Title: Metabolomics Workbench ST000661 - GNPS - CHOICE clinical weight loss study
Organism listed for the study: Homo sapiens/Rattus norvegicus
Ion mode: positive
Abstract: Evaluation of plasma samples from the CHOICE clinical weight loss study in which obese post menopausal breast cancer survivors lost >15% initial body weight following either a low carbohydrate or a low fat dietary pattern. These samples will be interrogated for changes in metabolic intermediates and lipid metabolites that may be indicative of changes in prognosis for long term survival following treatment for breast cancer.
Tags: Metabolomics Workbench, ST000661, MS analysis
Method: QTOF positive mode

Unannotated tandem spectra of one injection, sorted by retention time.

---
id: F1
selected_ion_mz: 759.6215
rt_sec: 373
mzs: [86.0983, 124.9999, 184.0737, 184.8549, 185.0758, 497.3435, 757.1692]
intensities: [3, 8, 100, 2, 37, 3, 14]

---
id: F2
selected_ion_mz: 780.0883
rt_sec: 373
mzs: [124.9997, 127.0087, 184.0732, 185.0762, 186.0786, 478.3482, 503.3148, 721.4672, 758.5775, 758.6259, 759.5732, 760.5475, 760.5764, 760.5954]
intensities: [6, 3, 92, 18, 14, 7, 10, 6, 51, 6, 100, 4, 26, 29]

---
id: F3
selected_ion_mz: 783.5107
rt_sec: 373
mzs: [124.9997, 184.0736, 185.0762, 781.0874]
intensities: [4, 100, 23, 9]

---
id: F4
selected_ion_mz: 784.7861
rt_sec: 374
mzs: [124.9999, 184.0735, 185.0762, 186.0776, 782.0845]
intensities: [5, 100, 41, 17, 9]

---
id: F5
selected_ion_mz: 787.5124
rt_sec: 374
mzs: [124.9994, 166.0657, 184.0731, 185.0767, 186.0754, 187.0813, 502.3185, 784.5811]
intensities: [8, 5, 100, 47, 23, 3, 4, 42]

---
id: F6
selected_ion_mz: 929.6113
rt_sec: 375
mzs: [184.0755, 193.0455, 277.1429, 331.1806, 345.2044, 357.2021, 359.2226, 385.2366, 425.2657, 481.3211, 493.3304, 495.3416, 533.3639, 535.3860, 561.3965, 563.4149, 603.4323, 617.4597, 671.4954, 753.5817, 832.5990, 929.6198]
intensities: [17, 3, 4, 6, 6, 6, 3, 3, 3, 4, 7, 3, 5, 9, 3, 3, 3, 9, 3, 71, 4, 100]

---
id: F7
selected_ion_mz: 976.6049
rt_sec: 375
mzs: [184.0728, 782.5719, 976.6012]
intensities: [11, 100, 20]

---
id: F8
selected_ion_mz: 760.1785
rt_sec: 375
mzs: [86.0989, 125.0005, 184.0740, 185.0765]
intensities: [2, 4, 100, 18]

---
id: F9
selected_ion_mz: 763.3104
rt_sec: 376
mzs: [184.0729, 186.0733, 579.5340]
intensities: [100, 9, 17]

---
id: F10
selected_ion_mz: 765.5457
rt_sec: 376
mzs: [576.5144, 579.5353, 580.5398, 623.5037, 623.5188, 624.5104, 765.5369]
intensities: [3, 6, 45, 6, 3, 79, 100]

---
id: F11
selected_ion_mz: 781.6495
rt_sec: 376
mzs: [146.9824, 184.0739, 576.5119, 597.4897, 598.4924, 721.4814, 722.4850, 763.6161, 779.0985]
intensities: [11, 100, 18, 11, 71, 11, 94, 4, 4]

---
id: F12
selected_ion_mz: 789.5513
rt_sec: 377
mzs: [184.0757, 185.0771, 327.2968, 463.2099, 478.3307, 490.2927, 502.3224, 519.2354, 526.3293, 537.2443, 575.4991, 598.4917, 603.5337, 603.5504, 604.5439, 606.5248, 661.4391, 730.5231, 733.4835, 781.5413, 787.0361, 789.5477]
intensities: [4, 1, 1, 1, 5, 1, 3, 1, 3, 1, 1, 2, 1, 2, 26, 2, 1, 1, 2, 2, 1, 100]

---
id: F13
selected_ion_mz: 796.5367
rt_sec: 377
mzs: [162.9581, 184.0736, 198.0884, 361.2711, 389.3039, 579.5251, 579.5472, 611.5701, 655.5668, 737.4548, 794.0024, 796.5316]
intensities: [2, 11, 1, 2, 1, 1, 2, 1, 1, 18, 1, 100]

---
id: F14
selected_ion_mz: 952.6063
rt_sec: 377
mzs: [184.0735, 758.5732, 952.6036]
intensities: [12, 100, 23]

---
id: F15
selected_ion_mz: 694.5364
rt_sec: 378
mzs: [184.0722, 186.0785, 253.2565, 407.2598, 577.7163, 579.4431, 579.5369]
intensities: [10, 2, 2, 4, 2, 2, 100]

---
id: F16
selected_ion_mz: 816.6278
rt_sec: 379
mzs: [184.0724, 758.5715]
intensities: [17, 100]

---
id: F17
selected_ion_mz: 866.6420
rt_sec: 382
mzs: [184.0728, 808.5887, 866.6426]
intensities: [15, 100, 15]

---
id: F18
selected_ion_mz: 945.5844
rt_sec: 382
mzs: [116.9679, 184.0706, 195.0356, 808.5634, 808.5988, 945.5809]
intensities: [10, 33, 77, 5, 25, 100]

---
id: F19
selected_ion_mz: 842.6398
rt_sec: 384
mzs: [184.0728, 659.5040, 783.5013, 784.5886]
intensities: [15, 8, 8, 100]

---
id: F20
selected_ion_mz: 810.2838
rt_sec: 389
mzs: [184.0738, 185.0769, 557.1653, 616.1792]
intensities: [30, 6, 4, 100]

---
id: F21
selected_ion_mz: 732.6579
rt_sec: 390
mzs: [125.0000, 184.0735, 185.0763, 714.6036, 730.2986]
intensities: [2, 100, 18, 4, 2]

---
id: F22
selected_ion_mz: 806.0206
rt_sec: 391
mzs: [184.0714, 623.4922, 716.4565, 734.5859, 745.6215, 747.5073, 753.5881, 792.5869, 792.6523, 797.5956]
intensities: [100, 2, 5, 9, 8, 8, 5, 6, 3, 5]

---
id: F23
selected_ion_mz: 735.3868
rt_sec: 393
mzs: [125.0000, 184.0737, 185.0764, 617.1813, 733.2401]
intensities: [3, 100, 15, 5, 3]

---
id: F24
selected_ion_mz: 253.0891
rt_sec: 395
mzs: [59.0638, 88.9367, 114.9566, 116.9685, 134.9781, 152.9894, 195.0361, 253.0879]
intensities: [44, 3, 2, 80, 5, 4, 100, 6]

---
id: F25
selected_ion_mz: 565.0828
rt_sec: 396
mzs: [116.9691, 195.0366, 268.9508, 310.9976, 329.0070, 353.0414, 371.0542, 565.0869]
intensities: [5, 30, 5, 10, 19, 3, 100, 12]

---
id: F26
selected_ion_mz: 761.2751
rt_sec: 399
mzs: [125.0005, 184.0739, 185.0777, 758.1659, 759.1777]
intensities: [6, 100, 7, 2, 3]

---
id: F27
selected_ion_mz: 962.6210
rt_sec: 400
mzs: [184.0720, 768.5943, 962.6170]
intensities: [15, 100, 26]

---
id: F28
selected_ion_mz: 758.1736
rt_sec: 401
mzs: [124.9982, 184.0718, 185.0728]
intensities: [4, 100, 7]

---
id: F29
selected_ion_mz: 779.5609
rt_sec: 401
mzs: [478.3319, 504.3432, 577.5112, 596.5474, 610.5338, 638.5464, 720.5237, 779.5588]
intensities: [10, 4, 4, 19, 4, 6, 25, 100]

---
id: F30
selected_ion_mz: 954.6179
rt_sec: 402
mzs: [125.0008, 184.0734, 760.5865, 834.6021, 954.6152]
intensities: [3, 24, 100, 26, 21]
